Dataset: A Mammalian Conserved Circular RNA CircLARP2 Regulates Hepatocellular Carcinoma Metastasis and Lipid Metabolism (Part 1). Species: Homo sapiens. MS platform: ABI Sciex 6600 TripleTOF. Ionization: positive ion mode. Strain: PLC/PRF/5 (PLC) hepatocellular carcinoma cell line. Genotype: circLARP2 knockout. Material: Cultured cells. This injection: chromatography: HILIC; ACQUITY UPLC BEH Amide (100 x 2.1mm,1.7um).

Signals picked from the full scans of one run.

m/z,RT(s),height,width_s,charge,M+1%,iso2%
210.0789,47,2.2e6,4,-,-,-
298.0960,48,9.8e6,4,1,13,-
256.8201,48,2.5e6,4,-,-,-
254.8230,48,2.1e6,4,-,-,-
210.1330,49,1.2e7,3,-,-,-
204.1225,50,2.2e7,7,1,13,-
232.1149,50,2.0e7,3,-,-,-
218.1381,50,1.3e7,7,1,13,-
216.9221,50,1.0e7,3,-,-,-
244.0785,50,1.0e7,4,1,9,-
232.1537,50,5.0e6,7,1,13,-
218.9192,50,3.4e6,3,-,-,-
456.1980,50,2.0e6,5,-,-,-
226.9508,51,2.7e7,4,-,-,-
280.0913,51,1.9e7,4,-,-,-
226.0444,51,1.3e7,4,1,12,-
210.0496,51,1.3e7,4,1,8,-
249.0604,51,1.2e7,4,1,11,-
312.0397,51,6.4e6,3,-,-,-
223.1411,51,6.2e6,5,-,-,-
316.2110,51,6.0e6,6,1,20,-
205.0966,51,5.6e6,8,1,18,-
265.1111,51,4.1e6,6,-,-,-
362.9253,51,3.1e6,3,-,-,-
294.9381,51,3.1e6,3,-,-,-
362.0187,51,2.9e6,3,-,-,-
346.0240,51,2.9e6,3,-,-,-
217.1041,51,2.6e6,4,-,-,-
246.1694,51,2.5e6,6,-,-,-
221.0179,51,2.1e6,4,-,-,-
202.0857,52,2.3e7,5,1,13,-
258.1094,52,1.4e7,7,1,9,-
219.1122,52,1.3e7,5,1,16,-
242.9249,52,5.3e6,5,-,-,-
296.0652,52,4.0e6,5,-,-,-
430.9125,52,3.8e6,3,-,-,-
285.0938,52,2.9e6,4,-,-,-
498.9000,52,1.9e6,3,-,-,-
271.1145,53,3.5e6,5,-,-,-
245.1353,53,2.8e6,5,-,-,-
303.1771,53,2.3e6,4,-,-,-
205.1307,53,2.2e6,5,-,-,-
599.3887,53,2.2e6,4,-,-,-
446.8864,53,2.0e6,4,-,-,-
237.0685,53,1.8e6,6,-,-,-
306.2630,53,2.1e7,5,1,17,-
252.0920,53,1.1e7,7,1,12,-
344.1419,53,7.9e6,7,1,18,-
259.1510,53,3.0e6,4,-,-,-
328.2451,53,2.9e6,6,-,-,-
279.2035,53,2.4e6,4,-,-,-
375.0800,53,2.0e6,5,-,-,-
269.2005,54,6.2e6,5,-,-,-
431.0936,54,5.4e6,5,-,-,-
200.2004,54,4.1e6,5,-,-,-
295.1774,54,2.7e6,4,-,-,-
317.1926,54,1.8e6,4,-,-,-
284.2188,55,5.0e6,5,-,-,-
234.2057,55,4.7e6,6,-,-,-
273.1664,55,2.6e6,4,-,-,-
278.2319,55,2.0e6,3,-,-,-
331.2076,55,2.0e6,4,-,-,-
244.2265,55,1.9e6,4,-,-,-
430.2423,56,3.9e6,4,-,-,-
320.2788,56,2.7e6,6,-,-,-
378.3201,56,2.5e6,7,-,-,-
334.2942,57,2.5e7,7,1,21,-
229.2349,58,2.2e6,5,-,-,-
312.2499,59,1.0e7,6,-,-,-
356.2763,59,7.3e6,5,-,-,-
328.2238,59,4.6e6,4,-,-,-
372.2501,59,3.5e6,5,-,-,-
273.0901,59,5.6e6,5,-,-,-
250.1772,59,2.2e6,7,-,-,-
203.1206,59,2.0e6,5,-,-,-
228.2316,60,1.1e7,6,-,-,-
228.1952,60,3.8e6,7,-,-,-
266.1509,60,2.2e6,6,-,-,-
272.2575,60,2.1e6,8,-,-,-
268.2240,60,2.0e6,6,-,-,-
377.2619,60,2.0e7,6,-,-,-
202.2160,60,8.2e6,6,1,18,-
422.3193,60,3.4e6,5,-,-,-
241.1329,60,3.3e6,10,-,-,-
211.1224,61,1.8e7,7,-,-,-
393.2847,61,1.6e7,6,1,25,-
436.3158,61,2.7e7,5,1,30,8
463.3631,61,1.4e7,5,1,38,-
453.1662,61,4.6e6,4,-,-,-
210.1146,61,2.5e6,5,-,-,-
449.3476,62,1.4e7,5,1,29,-
421.3160,62,1.3e7,5,-,-,-
460.2682,62,8.0e6,6,1,34,-
260.2578,62,5.3e6,5,-,-,-
400.2812,62,4.3e6,2,-,-,-
212.1257,62,2.4e6,6,-,-,-
348.3097,63,6.1e6,6,-,-,-
378.2649,63,2.7e6,4,-,-,-
415.2102,63,7.9e6,4,1,27,-
244.2265,63,3.5e6,3,-,-,-
